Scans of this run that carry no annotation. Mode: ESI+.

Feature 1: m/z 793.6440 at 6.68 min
strong, over 20% at m/z 735.5715 184.0742.
medium, 5 to 20% at m/z 185.0772.
weak, up to 5% at m/z 791.0456 760.5807 734.5672 652.5372 527.3326 125.0001.

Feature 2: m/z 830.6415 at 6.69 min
strong, over 20% at m/z 772.5827.
medium, 5 to 20% at m/z 184.0737.
weak, up to 5% at m/z 771.4883 647.4949.

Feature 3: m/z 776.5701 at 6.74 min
strong, over 20% at m/z 760.5798 635.5359 391.2806 387.2808 386.2779 385.2754 184.0739.
medium, 5 to 20% at m/z 769.5848 392.2802 390.2784.
weak, up to 5% at m/z 774.5809 773.5907 770.5784 762.5821 761.5833 758.5499 634.5222 633.5154 510.2919 509.2813 496.3455 307.2938.

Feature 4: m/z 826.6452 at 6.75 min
strong, over 20% at m/z 826.6354 768.5856.
medium, 5 to 20% at m/z 184.0750.
weak, up to 5% at m/z 766.5875.

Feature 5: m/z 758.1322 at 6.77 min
strong, over 20% at m/z 184.0735.
medium, 5 to 20% at m/z 185.0752.
weak, up to 5% at m/z 756.1689 124.9997 86.0976.

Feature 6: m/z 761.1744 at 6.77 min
strong, over 20% at m/z 184.0735.
medium, 5 to 20% at m/z 759.1519 185.0759 184.9635 125.0001.
weak, up to 5% at m/z 758.1486 577.5195 504.3384 497.3400 496.3382 184.8500 166.0628 86.0979.

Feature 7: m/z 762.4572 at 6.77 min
strong, over 20% at m/z 186.0781 185.0766 184.0738.
medium, 5 to 20% at m/z 760.1523 124.9999.
weak, up to 5% at m/z 579.5255 498.3492 497.3422 86.0976.

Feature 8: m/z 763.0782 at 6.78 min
strong, over 20% at m/z 185.0769 184.0738.
medium, 5 to 20% at m/z 186.0783.
weak, up to 5% at m/z 760.1467 124.9998 86.0978.

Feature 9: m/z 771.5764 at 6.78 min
strong, over 20% at m/z 760.5842 184.0739.
medium, 5 to 20% at m/z 761.5906 723.4973 599.5032 185.0759.
weak, up to 5% at m/z 769.1652 764.5920 763.5848 762.5938 724.4951 577.5151 186.0787 146.9821 124.9986.

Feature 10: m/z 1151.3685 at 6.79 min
strong, over 20% at m/z 782.5643 760.5788.
medium, 5 to 20% at m/z 1151.3666 783.5602 761.5875 184.0747.
weak, up to 5% at m/z 783.6332 782.4965 774.5925 762.5749 759.5775 723.4774 599.5001 577.5249.

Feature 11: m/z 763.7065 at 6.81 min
strong, over 20% at m/z 186.0785 185.0771 184.0743.
medium, 5 to 20% at m/z 761.1491.
weak, up to 5% at m/z 386.2766 187.0807 125.0007.

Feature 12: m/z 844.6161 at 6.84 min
strong, over 20% at m/z 786.5997.
medium, 5 to 20% at m/z 184.0742.
weak, up to 5% at m/z 836.6082 835.6037 834.6019.

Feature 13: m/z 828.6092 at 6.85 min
strong, over 20% at m/z 828.6078 770.5969.
medium, 5 to 20% at m/z 184.0737.
weak, up to 5% at m/z 811.5917 769.5787.

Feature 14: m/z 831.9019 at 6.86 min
strong, over 20% at m/z 811.5955 810.5958 184.0734.
medium, 5 to 20% at m/z 812.6041 773.5084 649.5177.
weak, up to 5% at m/z 773.5811 772.5700 772.5384 648.5618 185.0779.

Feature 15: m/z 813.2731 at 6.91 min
strong, over 20% at m/z 185.0769 184.0739.
medium, 5 to 20% at m/z 186.0780.
weak, up to 5% at m/z 810.9939 810.5926 187.0802 124.9999.

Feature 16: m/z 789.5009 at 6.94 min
strong, over 20% at m/z 186.0776 185.0761 184.0735.
medium, 5 to 20% at m/z 787.0800.
weak, up to 5% at m/z 187.0799 124.9992.

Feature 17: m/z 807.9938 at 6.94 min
strong, over 20% at m/z 788.6039 787.6046 786.6015 184.0733.
medium, 5 to 20% at m/z 749.5114 625.5164 185.0758.
weak, up to 5% at m/z 603.5366 146.9810.

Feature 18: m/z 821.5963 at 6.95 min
strong, over 20% at m/z 810.6000 787.6058 184.0728.
medium, 5 to 20% at m/z 811.5941 809.5936 788.6091 786.5955 649.5062 185.0750.
weak, up to 5% at m/z 812.6080 811.6243 789.6160 773.5300 773.4979.

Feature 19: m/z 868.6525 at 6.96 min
strong, over 20% at m/z 810.5984.
medium, 5 to 20% at m/z 868.6494 184.0725.

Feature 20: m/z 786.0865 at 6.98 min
strong, over 20% at m/z 184.0741.
medium, 5 to 20% at m/z 784.0799 524.3710 184.9635 125.0009.
weak, up to 5% at m/z 603.5313 520.3339 506.3599 502.3270 185.1689 185.0697 184.8664 184.8508 166.0631 86.0983.

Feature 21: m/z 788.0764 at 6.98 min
strong, over 20% at m/z 185.0769 184.0742.
medium, 5 to 20% at m/z 125.0007.
weak, up to 5% at m/z 786.0773 785.0773 525.3755 186.0782 86.0980.

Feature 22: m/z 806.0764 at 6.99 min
strong, over 20% at m/z 806.0743.
medium, 5 to 20% at m/z 506.3604 502.3261 184.0729.
weak, up to 5% at m/z 787.6238 787.5974 786.6191 786.5873 766.4914 765.4824 763.4553 748.5953 665.9595 664.2697 663.9696 663.9383 663.4454 605.1982 604.5414 603.5399 507.3688 503.3344.

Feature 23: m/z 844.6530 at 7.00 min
strong, over 20% at m/z 786.5986.
medium, 5 to 20% at m/z 844.6512 184.0744.
weak, up to 5% at m/z 784.0799.

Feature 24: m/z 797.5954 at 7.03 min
strong, over 20% at m/z 786.5964 184.0742.
medium, 5 to 20% at m/z 749.5084 738.5152 625.5151 185.0773.
weak, up to 5% at m/z 795.0667 787.6066 614.5178.

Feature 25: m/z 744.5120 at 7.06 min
strong, over 20% at m/z 603.5352 184.0746.
weak, up to 5% at m/z 742.1928.

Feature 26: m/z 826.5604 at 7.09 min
strong, over 20% at m/z 768.5885 184.0740.
medium, 5 to 20% at m/z 818.6072 812.6004 767.4885 766.5880 627.5317 185.0800.
weak, up to 5% at m/z 823.9542 818.5672 781.5297 768.5086 766.5483 759.5225 742.5766 544.3475 186.0798.

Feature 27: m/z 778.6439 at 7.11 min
strong, over 20% at m/z 720.5841.
medium, 5 to 20% at m/z 637.5524 184.0739.
weak, up to 5% at m/z 742.5734 389.2991.

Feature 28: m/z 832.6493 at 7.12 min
strong, over 20% at m/z 774.5991.
medium, 5 to 20% at m/z 812.6124 773.5055 649.5144 184.0734.
weak, up to 5% at m/z 813.6220 745.5592 529.3444 528.3455.

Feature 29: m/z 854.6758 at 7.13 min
strong, over 20% at m/z 796.6187.
medium, 5 to 20% at m/z 854.6636 184.0732.

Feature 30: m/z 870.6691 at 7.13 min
strong, over 20% at m/z 812.6110.
medium, 5 to 20% at m/z 870.6644 184.0745.
weak, up to 5% at m/z 810.0118.

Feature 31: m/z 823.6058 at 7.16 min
strong, over 20% at m/z 812.6135 184.0741.
medium, 5 to 20% at m/z 813.6193 775.5238 651.5323 185.0762.
weak, up to 5% at m/z 811.6035 629.5516 528.3429.

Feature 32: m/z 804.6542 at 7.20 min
strong, over 20% at m/z 804.6481 746.6046 253.0901.
medium, 5 to 20% at m/z 195.0376 184.0745.
weak, up to 5% at m/z 745.4797 621.4865 610.5903 59.0637.

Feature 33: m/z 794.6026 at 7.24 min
strong, over 20% at m/z 794.6019 184.0740.
medium, 5 to 20% at m/z 653.5510.
weak, up to 5% at m/z 792.0475 735.5285 526.3286 508.3723 124.9995.

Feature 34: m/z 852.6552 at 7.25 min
strong, over 20% at m/z 852.6593 794.6083.
medium, 5 to 20% at m/z 184.0736.

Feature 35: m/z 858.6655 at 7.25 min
strong, over 20% at m/z 800.6177.
medium, 5 to 20% at m/z 799.5264 675.5327 184.0737.

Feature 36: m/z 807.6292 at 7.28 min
strong, over 20% at m/z 807.6308 748.5587.
medium, 5 to 20% at m/z 624.5665.
weak, up to 5% at m/z 805.0338 796.6041 749.6070 720.5542 579.5364 184.0740.

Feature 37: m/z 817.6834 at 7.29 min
strong, over 20% at m/z 817.6750 759.6353 184.0738.
medium, 5 to 20% at m/z 759.5609.
weak, up to 5% at m/z 758.5253.

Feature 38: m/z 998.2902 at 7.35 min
strong, over 20% at m/z 998.2888.
medium, 5 to 20% at m/z 963.2669 963.2197 762.5965 445.1181 429.0916 371.1001 355.0665 341.0199 184.0739.
weak, up to 5% at m/z 810.5894 796.5981 788.6224 788.5874 720.5638 519.1460 503.1364 503.0997 297.0721 281.0587 281.0500 267.0005.

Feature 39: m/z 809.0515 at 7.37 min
strong, over 20% at m/z 788.6159 749.5555 625.5660 184.0729.
medium, 5 to 20% at m/z 784.5732 750.5605 750.5268 749.5092 748.5901 748.5519 721.5586 668.5812 625.5177 624.5828 624.5556 605.5424 603.5320 580.5374 524.3661 506.3549 125.0013.
weak, up to 5% at m/z 579.5130.

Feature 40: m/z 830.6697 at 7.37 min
strong, over 20% at m/z 830.6750 772.6172.
medium, 5 to 20% at m/z 184.0732.
weak, up to 5% at m/z 811.6691 628.5757 610.5963 445.3203 387.2751 386.2748 385.2738.

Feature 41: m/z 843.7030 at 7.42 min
strong, over 20% at m/z 843.6958 785.6514 184.0735.
weak, up to 5% at m/z 767.6351.

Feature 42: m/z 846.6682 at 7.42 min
strong, over 20% at m/z 788.6142.
medium, 5 to 20% at m/z 184.0740.

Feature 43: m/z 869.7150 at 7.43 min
strong, over 20% at m/z 811.6666.
medium, 5 to 20% at m/z 869.7075 811.5833 184.0740.

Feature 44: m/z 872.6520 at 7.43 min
strong, over 20% at m/z 872.6616 814.6313.
medium, 5 to 20% at m/z 184.0734.
weak, up to 5% at m/z 855.6049 219.1744.

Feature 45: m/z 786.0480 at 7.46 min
strong, over 20% at m/z 184.0741.
weak, up to 5% at m/z 767.6497 185.0773 125.0008 86.0979.

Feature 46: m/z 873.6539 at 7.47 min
strong, over 20% at m/z 815.6354.
medium, 5 to 20% at m/z 814.6270 184.0738.
weak, up to 5% at m/z 185.0773.

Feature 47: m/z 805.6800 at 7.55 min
strong, over 20% at m/z 747.6046 184.0737.
medium, 5 to 20% at m/z 796.6328 795.6324 774.6502 746.5949 746.4763 664.5739 622.6017.
weak, up to 5% at m/z 800.6703 799.6524 789.6144 788.6091 773.6672 773.6434 622.4757.

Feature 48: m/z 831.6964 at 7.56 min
strong, over 20% at m/z 831.6890 773.6516 184.0737.
weak, up to 5% at m/z 813.6782 755.6427.

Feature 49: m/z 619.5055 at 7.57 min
strong, over 20% at m/z 619.5046.
medium, 5 to 20% at m/z 563.4470 297.1502.
weak, up to 5% at m/z 591.4598 562.4626 562.4332 535.4651 507.3802 425.4114 414.3651 414.3357 381.2736 355.2266 353.2092 321.2039 299.1689 255.2311 243.1090 241.0790 217.1272 215.1465 195.0397.

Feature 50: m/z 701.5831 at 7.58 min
strong, over 20% at m/z 701.5748.
medium, 5 to 20% at m/z 603.5151 59.0634.
weak, up to 5% at m/z 699.3101 667.4725 603.5477 581.5425 430.3744 429.4102 429.3754 429.3551 338.2795 184.0839 184.0715.

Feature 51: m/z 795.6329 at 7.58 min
strong, over 20% at m/z 795.6310 736.5589.
medium, 5 to 20% at m/z 612.5694.
weak, up to 5% at m/z 793.0946 184.0733.

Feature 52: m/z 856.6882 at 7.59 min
strong, over 20% at m/z 798.6357.
medium, 5 to 20% at m/z 796.6396 184.0731.
weak, up to 5% at m/z 798.4437 797.5533 797.5064 762.5776 761.5079 737.5624 673.5146 638.5751.

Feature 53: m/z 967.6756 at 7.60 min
strong, over 20% at m/z 967.6747 773.6469.
medium, 5 to 20% at m/z 184.0723.
weak, up to 5% at m/z 907.4970 863.6312 810.6250 799.6882.

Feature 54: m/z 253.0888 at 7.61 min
strong, over 20% at m/z 195.0372 116.9692 59.0638.
medium, 5 to 20% at m/z 253.0916 134.9794.
weak, up to 5% at m/z 152.9919 114.9525 88.9376.

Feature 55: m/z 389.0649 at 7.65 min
strong, over 20% at m/z 195.0366 116.9683.
medium, 5 to 20% at m/z 389.0659 371.0559.
weak, up to 5% at m/z 329.0111 152.9894 134.9775.

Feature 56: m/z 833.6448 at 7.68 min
strong, over 20% at m/z 833.6409.
medium, 5 to 20% at m/z 775.6365 774.5663 650.5783.
weak, up to 5% at m/z 650.5177 639.4879 184.0723 171.1455 170.1281.

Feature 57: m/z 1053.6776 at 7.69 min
strong, over 20% at m/z 1053.6749 859.4882 390.0710 389.0653 371.0554 219.1745 195.0348.
medium, 5 to 20% at m/z 1036.6390 995.7339 968.7069 905.6553 859.4517 858.4909 752.4261 724.3867 665.5176 411.0392 373.0536 372.0547 196.0408.
weak, up to 5% at m/z 391.0598 217.0130.

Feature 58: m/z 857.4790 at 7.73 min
strong, over 20% at m/z 857.4800 799.6700 195.0365.
medium, 5 to 20% at m/z 184.0739.
weak, up to 5% at m/z 813.6861 798.6833 798.6205 795.6670 134.9795 116.9684.

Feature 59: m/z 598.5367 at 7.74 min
strong, over 20% at m/z 598.5367 563.5046 339.2914 299.2560.
medium, 5 to 20% at m/z 581.5171 313.2717 296.2972.
weak, up to 5% at m/z 581.5964 581.5714 581.4965 392.3165 391.3030 327.2824 325.2826 325.2680 314.3167 311.2680 311.2364 298.3143 268.2682 268.2563 265.2478.

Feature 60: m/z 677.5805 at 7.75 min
strong, over 20% at m/z 677.5790 59.0626.
medium, 5 to 20% at m/z 579.5290.
weak, up to 5% at m/z 617.2007 617.1706.

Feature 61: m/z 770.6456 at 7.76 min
strong, over 20% at m/z 752.6417 711.5309 590.5908 236.2389 184.0726.
medium, 5 to 20% at m/z 735.6065 711.5016 629.5348 590.5657 572.5735 565.5165 497.4047 369.3523 250.2608 250.2479.
weak, up to 5% at m/z 753.5518 752.6969 608.6178 565.5686 407.3095 224.2327 181.0269.

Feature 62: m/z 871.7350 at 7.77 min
strong, over 20% at m/z 813.6802.
medium, 5 to 20% at m/z 871.7314 184.0738.
weak, up to 5% at m/z 795.6720.

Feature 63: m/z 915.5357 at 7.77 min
strong, over 20% at m/z 721.5059 253.0890.
medium, 5 to 20% at m/z 915.5240 857.4667 813.6885 195.0392 184.0722.
weak, up to 5% at m/z 915.5455 885.6212 857.6820 853.6280 836.6765 835.6618 835.6221 813.6594 812.5657 796.5334 776.5900 304.0197 59.0626.

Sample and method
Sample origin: Homo sapiens
Sample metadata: treatment: electroconvulsive therapy; time: about 3 weeks, before tenth ECT; method: QTOF positive mode; clinical group: treatment-resistant depression; material: blood plasma
Study: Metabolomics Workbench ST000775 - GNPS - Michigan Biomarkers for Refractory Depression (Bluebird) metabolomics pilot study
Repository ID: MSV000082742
